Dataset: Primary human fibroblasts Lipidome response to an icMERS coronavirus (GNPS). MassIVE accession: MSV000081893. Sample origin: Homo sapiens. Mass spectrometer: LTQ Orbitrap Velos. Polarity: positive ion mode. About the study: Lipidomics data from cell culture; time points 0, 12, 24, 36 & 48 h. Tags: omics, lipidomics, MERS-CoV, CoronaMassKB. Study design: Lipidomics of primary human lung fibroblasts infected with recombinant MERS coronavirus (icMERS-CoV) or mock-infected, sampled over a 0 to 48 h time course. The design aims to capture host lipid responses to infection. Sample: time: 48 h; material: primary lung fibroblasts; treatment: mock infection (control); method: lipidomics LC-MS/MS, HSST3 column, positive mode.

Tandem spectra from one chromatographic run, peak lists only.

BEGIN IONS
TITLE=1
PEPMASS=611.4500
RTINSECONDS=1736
526.263 9
490.054 5
419.995 5
416.036 11
415.035 5
401.984 10
400.984 6
356.069 100
355.069 73
309.278 13
300.061 13
299.061 14
286.009 12
285.009 13
282.050 7
281.051 10
240.095 8
239.094 13
222.084 10
221.083 21
213.148 5
199.132 4
167.055 4
149.044 13
END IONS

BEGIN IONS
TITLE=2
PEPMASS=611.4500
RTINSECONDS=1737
595.517 5
594.541 100
593.517 11
587.078 6
578.149 4
553.611 3
526.366 7
372.177 5
371.184 4
357.126 14
356.123 71
355.127 48
281.081 4
221.109 3
END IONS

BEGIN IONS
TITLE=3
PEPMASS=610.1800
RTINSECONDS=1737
418.994 9
415.035 10
400.984 14
355.069 100
344.975 7
309.277 5
299.061 26
285.009 40
281.050 15
266.998 5
239.094 20
221.083 30
167.055 6
149.044 21
END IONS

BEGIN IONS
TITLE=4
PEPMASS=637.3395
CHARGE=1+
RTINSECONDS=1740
637.343 100
581.286 88
581.211 21
525.225 22
525.162 11
393.086 7
353.187 99
297.125 12
241.062 8
165.031 14
END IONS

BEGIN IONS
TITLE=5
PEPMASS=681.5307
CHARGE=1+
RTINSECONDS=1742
594.424 100
510.367 68
468.289 4
404.196 3
376.259 16
309.276 4
255.120 5
186.076 10
185.077 9
184.073 33
181.083 4
177.111 10
133.085 50
124.080 3
117.091 7
102.127 10
102.067 6
END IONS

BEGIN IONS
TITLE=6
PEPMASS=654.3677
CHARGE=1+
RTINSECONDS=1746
645.749 6
637.393 100
636.549 18
635.677 5
622.461 8
599.346 8
598.362 70
597.387 22
596.536 15
595.604 23
594.617 10
583.032 9
582.297 26
580.462 3
542.441 3
367.362 4
END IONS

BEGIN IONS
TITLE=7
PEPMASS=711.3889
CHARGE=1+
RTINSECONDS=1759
653.333 46
638.341 4
637.334 3
309.278 4
255.231 5
213.149 3
184.073 6
118.122 100
END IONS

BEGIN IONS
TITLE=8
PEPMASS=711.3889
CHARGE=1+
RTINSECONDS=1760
703.107 8
702.396 4
694.466 12
693.531 36
692.586 14
683.615 3
679.601 5
667.814 4
666.575 5
661.690 5
655.482 6
654.509 3
653.503 100
652.529 7
651.588 15
650.626 6
639.469 4
638.538 19
637.471 40
635.575 8
634.637 4
626.471 4
624.512 4
613.626 6
611.389 5
603.887 5
599.410 5
597.649 3
591.692 4
578.504 3
551.576 4
519.787 5
491.361 4
429.248 4
421.306 5
309.387 5
END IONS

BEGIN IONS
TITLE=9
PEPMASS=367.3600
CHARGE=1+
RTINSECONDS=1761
367.365 23
350.256 6
349.336 100
331.298 25
323.333 7
321.317 4
311.291 3
309.229 5
307.298 9
279.281 4
265.210 6
255.215 5
251.233 4
247.237 4
239.210 4
237.014 3
233.200 6
225.218 6
207.169 10
205.225 4
193.164 10
179.139 5
165.136 13
151.125 13
137.046 8
125.118 6
123.073 10
111.068 5
109.079 10
95.043 4
END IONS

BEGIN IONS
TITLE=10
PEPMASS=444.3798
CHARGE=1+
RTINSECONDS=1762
435.897 9
427.346 100
426.416 94
425.498 7
412.422 11
409.376 15
408.467 9
401.403 5
398.379 5
388.346 19
387.442 7
386.349 16
385.318 7
384.293 16
381.471 6
374.393 4
371.312 13
360.323 6
353.294 4
345.316 7
339.284 5
325.320 9
318.249 33
317.340 4
315.233 4
314.247 5
309.379 5
307.336 11
300.185 4
269.301 5
264.235 5
233.186 7
231.156 4
223.221 4
185.035 4
176.950 5
END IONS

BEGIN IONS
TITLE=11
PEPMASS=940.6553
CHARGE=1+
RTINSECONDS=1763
923.798 35
922.914 9
856.660 5
566.215 15
503.340 4
487.305 5
459.339 5
359.312 3
331.375 3
227.184 100
199.152 48
END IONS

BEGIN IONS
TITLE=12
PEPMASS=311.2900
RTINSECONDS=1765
294.209 4
293.256 100
292.240 3
279.293 9
275.282 33
269.264 6
255.243 7
251.227 3
241.212 3
237.229 6
235.281 4
233.263 4
223.194 3
191.126 10
167.098 15
151.104 9
149.118 7
143.091 15
137.144 7
125.149 8
123.093 13
111.141 5
END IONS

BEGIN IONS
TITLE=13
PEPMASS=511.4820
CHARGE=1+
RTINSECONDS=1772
502.518 14
494.428 33
493.425 100
479.434 12
475.408 9
455.410 7
453.402 21
452.448 9
451.362 27
450.404 11
449.390 4
448.440 5
447.368 7
437.433 5
434.360 6
427.457 36
423.357 8
413.422 5
411.370 5
409.253 5
391.411 5
385.367 17
384.368 6
383.340 4
381.315 7
380.196 4
365.285 5
353.208 4
339.299 4
337.038 5
325.264 7
323.342 4
283.286 4
255.200 11
240.883 8
199.082 5
END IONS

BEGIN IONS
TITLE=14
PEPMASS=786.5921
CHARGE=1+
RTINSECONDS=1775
311.293 100
184.073 45
133.086 10
END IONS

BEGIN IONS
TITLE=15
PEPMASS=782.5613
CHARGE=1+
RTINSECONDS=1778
766.277 4
765.591 100
723.590 17
311.309 19
END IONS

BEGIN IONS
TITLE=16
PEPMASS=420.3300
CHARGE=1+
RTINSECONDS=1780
403.933 4
403.249 100
402.310 63
385.257 5
384.309 4
374.411 4
364.380 6
362.428 5
361.399 3
350.334 3
347.203 11
294.267 3
285.221 30
265.201 3
229.216 3
END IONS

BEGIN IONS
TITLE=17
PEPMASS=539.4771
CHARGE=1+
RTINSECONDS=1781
479.862 20
479.411 13
479.358 11
420.852 16
418.034 89
417.034 32
416.033 11
362.023 16
361.020 13
347.972 26
346.974 20
345.973 11
302.059 69
301.058 100
300.061 77
299.061 49
284.266 29
284.047 40
283.259 16
283.048 43
282.051 56
281.051 27
270.277 13
222.084 11
221.084 13
184.072 39
183.062 13
181.083 10
167.055 20
159.080 10
151.040 29
150.043 28
149.044 95
123.115 12
123.041 17
104.107 16
END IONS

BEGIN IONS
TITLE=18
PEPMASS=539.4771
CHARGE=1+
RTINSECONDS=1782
523.226 6
522.081 100
520.924 5
507.288 3
506.106 22
481.480 6
479.460 7
284.089 5
283.047 6
282.097 4
270.288 64
END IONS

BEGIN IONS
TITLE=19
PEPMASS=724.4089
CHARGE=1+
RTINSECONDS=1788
712.736 9
707.501 52
706.641 100
705.749 15
694.004 7
692.511 14
689.628 18
688.610 21
681.581 10
671.615 7
666.738 28
665.692 22
664.613 41
663.677 17
662.646 8
650.561 17
649.715 15
648.674 13
639.599 14
637.599 29
626.645 13
625.654 37
623.640 8
622.645 10
621.703 11
618.219 7
604.667 8
599.785 16
591.601 11
574.635 9
561.656 9
524.034 9
459.336 10
454.268 12
453.410 7
451.531 7
END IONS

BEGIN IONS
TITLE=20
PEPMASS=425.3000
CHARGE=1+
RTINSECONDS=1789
408.376 11
407.382 89
397.260 12
389.413 3
383.440 3
381.322 34
369.228 66
367.324 5
365.358 7
351.362 15
350.406 3
341.304 5
325.245 5
323.251 100
321.184 15
303.295 6
267.152 47
211.054 14
197.058 3
140.070 7
END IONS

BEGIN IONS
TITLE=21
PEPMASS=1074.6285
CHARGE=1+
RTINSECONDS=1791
1057.809 15
1056.839 19
1039.897 6
1030.877 5
1014.233 11
1011.895 9
1000.762 5
989.557 12
987.793 12
979.654 7
970.901 7
944.452 13
930.204 8
925.724 9
924.622 5
912.523 5
909.981 6
904.904 5
856.472 5
834.690 4
833.631 100
832.934 7
804.698 9
782.724 8
761.591 5
738.423 7
731.725 6
714.280 5
710.630 4
656.949 9
649.442 8
642.788 5
626.413 7
553.276 5
549.569 20
256.263 5
END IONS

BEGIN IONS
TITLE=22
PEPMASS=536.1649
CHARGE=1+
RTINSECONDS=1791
415.035 45
359.028 16
344.975 22
341.017 9
326.965 5
299.061 100
281.051 60
239.094 7
225.042 4
223.063 10
221.084 10
167.055 15
149.044 52
104.107 3
END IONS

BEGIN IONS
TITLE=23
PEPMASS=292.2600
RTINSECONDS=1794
292.260 100
274.255 1
274.178 1
260.237 1
165.150 1
137.132 1
123.117 1
123.081 1
121.099 1
109.101 1
95.085 1
END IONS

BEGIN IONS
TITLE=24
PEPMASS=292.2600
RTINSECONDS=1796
275.146 69
274.271 100
257.274 18
256.260 6
250.139 5
248.220 4
247.252 4
245.247 6
235.778 21
232.254 20
215.111 4
206.261 9
204.182 7
193.200 9
181.169 4
164.093 8
151.195 12
137.869 8
135.143 3
112.127 6
82.081 3
END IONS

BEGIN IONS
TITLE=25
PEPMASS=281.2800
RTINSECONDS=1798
264.153 7
263.206 100
253.260 3
245.226 13
239.183 6
235.225 8
225.287 11
223.190 3
221.150 17
211.159 5
207.096 25
206.163 5
205.194 6
197.173 4
193.219 6
179.161 7
168.842 10
165.160 6
151.095 6
137.147 5
123.127 12
109.076 9
95.090 9
END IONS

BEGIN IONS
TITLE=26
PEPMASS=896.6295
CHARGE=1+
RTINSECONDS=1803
879.691 42
878.696 5
809.794 5
711.729 7
487.466 6
459.437 5
331.326 3
227.117 100
199.100 54
END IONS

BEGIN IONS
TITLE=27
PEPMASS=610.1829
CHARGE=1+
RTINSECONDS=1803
418.994 9
415.035 10
400.983 12
355.069 100
344.975 6
299.061 23
285.009 36
281.050 15
266.998 5
239.094 18
221.083 28
167.055 6
149.044 19
END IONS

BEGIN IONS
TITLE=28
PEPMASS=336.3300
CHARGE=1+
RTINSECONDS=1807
319.330 49
318.350 100
308.327 5
301.369 18
293.768 3
290.294 3
276.239 9
252.283 8
237.259 3
236.291 14
234.297 12
224.259 5
220.281 10
210.218 4
206.227 12
192.223 23
191.226 4
178.184 12
165.203 4
152.193 12
147.180 3
138.163 8
137.139 4
133.099 4
125.157 11
109.132 5
END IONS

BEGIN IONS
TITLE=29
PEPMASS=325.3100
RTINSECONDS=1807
325.306 100
307.299 14
289.288 9
279.296 4
269.152 8
205.194 3
191.179 5
181.158 3
179.178 3
177.163 4
167.143 4
165.163 3
163.148 8
153.126 3
151.148 8
149.132 14
139.112 4
137.132 10
135.116 6
135.080 6
127.112 4
125.132 7
125.096 7
124.121 3
123.116 21
121.101 9
115.075 4
113.096 3
111.117 13
111.080 3
109.101 26
107.085 3
99.080 5
97.101 15
97.064 3
95.085 15
END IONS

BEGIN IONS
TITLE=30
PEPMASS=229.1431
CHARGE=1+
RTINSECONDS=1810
213.088 4
212.176 100
211.168 25
194.212 84
176.141 32
169.139 4
END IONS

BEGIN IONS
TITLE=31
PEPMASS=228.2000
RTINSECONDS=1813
211.168 100
210.165 16
193.831 5
193.128 80
175.172 35
END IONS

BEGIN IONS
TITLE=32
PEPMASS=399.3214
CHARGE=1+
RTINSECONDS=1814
382.360 43
381.352 67
371.202 13
364.395 3
363.339 7
353.399 6
343.240 37
339.277 7
329.319 4
325.258 6
315.303 4
311.304 4
300.177 3
299.151 100
287.073 9
273.288 12
269.256 4
255.166 52
231.176 3
215.100 6
199.063 12
149.004 7
138.138 4
129.056 6
END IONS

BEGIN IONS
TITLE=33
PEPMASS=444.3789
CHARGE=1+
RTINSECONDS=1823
434.103 5
427.494 20
426.465 100
409.376 11
402.456 14
398.443 3
388.349 67
384.446 16
381.695 5
374.438 3
371.346 7
365.354 4
356.340 4
335.724 3
331.121 4
328.230 5
318.336 5
317.274 3
311.360 16
286.216 8
285.230 4
281.275 7
260.162 4
257.216 9
256.258 6
245.284 7
239.994 4
229.281 25
224.225 42
200.196 4
195.242 8
178.206 9
165.202 11
151.198 4
123.105 4
122.145 4
END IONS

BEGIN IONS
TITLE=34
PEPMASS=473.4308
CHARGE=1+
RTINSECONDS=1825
473.429 100
464.928 4
457.256 3
456.382 41
455.382 97
445.484 9
441.475 5
438.375 6
429.315 5
418.426 9
417.388 62
416.345 7
414.451 5
413.414 12
411.250 3
400.455 4
399.323 8
389.399 4
387.372 3
385.347 6
362.424 6
361.415 7
353.353 3
351.390 4
347.336 5
335.401 5
319.295 3
267.126 4
255.117 3
251.238 4
241.219 4
235.278 3
225.240 4
195.170 4
END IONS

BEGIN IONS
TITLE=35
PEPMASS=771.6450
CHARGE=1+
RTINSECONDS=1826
771.656 100
755.662 8
754.651 37
753.581 46
748.667 7
743.237 6
740.847 7
739.621 17
734.148 7
731.071 18
728.316 7
727.407 8
721.694 7
714.613 6
713.577 29
712.563 17
711.667 17
708.922 8
699.461 6
697.671 8
695.850 6
686.259 6
674.637 8
673.583 20
659.684 19
651.507 6
630.392 7
593.526 6
547.595 10
526.478 8
503.483 7
487.318 6
466.188 5
462.340 10
418.267 10
184.148 6
END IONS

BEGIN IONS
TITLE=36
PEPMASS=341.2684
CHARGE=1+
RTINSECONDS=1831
323.360 42
299.353 9
281.321 9
249.289 6
229.196 100
116.988 49
END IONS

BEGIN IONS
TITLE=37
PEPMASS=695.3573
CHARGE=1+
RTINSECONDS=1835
686.405 6
678.582 100
677.608 77
676.793 8
663.639 18
659.687 5
639.474 72
638.489 3
637.553 9
635.567 9
634.494 4
621.611 7
619.587 4
608.583 6
597.678 3
593.497 34
583.415 3
537.412 13
489.492 4
481.383 3
369.343 5
END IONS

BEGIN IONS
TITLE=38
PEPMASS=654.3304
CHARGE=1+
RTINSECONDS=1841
637.464 100
636.659 9
617.897 3
598.419 5
596.532 22
594.544 5
311.294 4
END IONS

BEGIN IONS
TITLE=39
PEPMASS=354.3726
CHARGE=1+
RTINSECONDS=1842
354.376 100
337.301 25
336.331 100
326.390 3
319.321 14
318.304 4
309.296 13
294.298 8
291.305 4
END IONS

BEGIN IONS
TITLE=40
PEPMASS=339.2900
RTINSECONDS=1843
322.331 8
321.240 100
303.372 21
293.207 6
283.266 8
281.220 7
279.175 8
269.269 4
267.321 8
265.256 7
255.284 7
237.185 3
213.224 4
191.229 3
177.107 3
165.137 4
151.131 3
137.125 5
135.135 4
123.105 4
111.121 4
109.062 5
97.086 4
END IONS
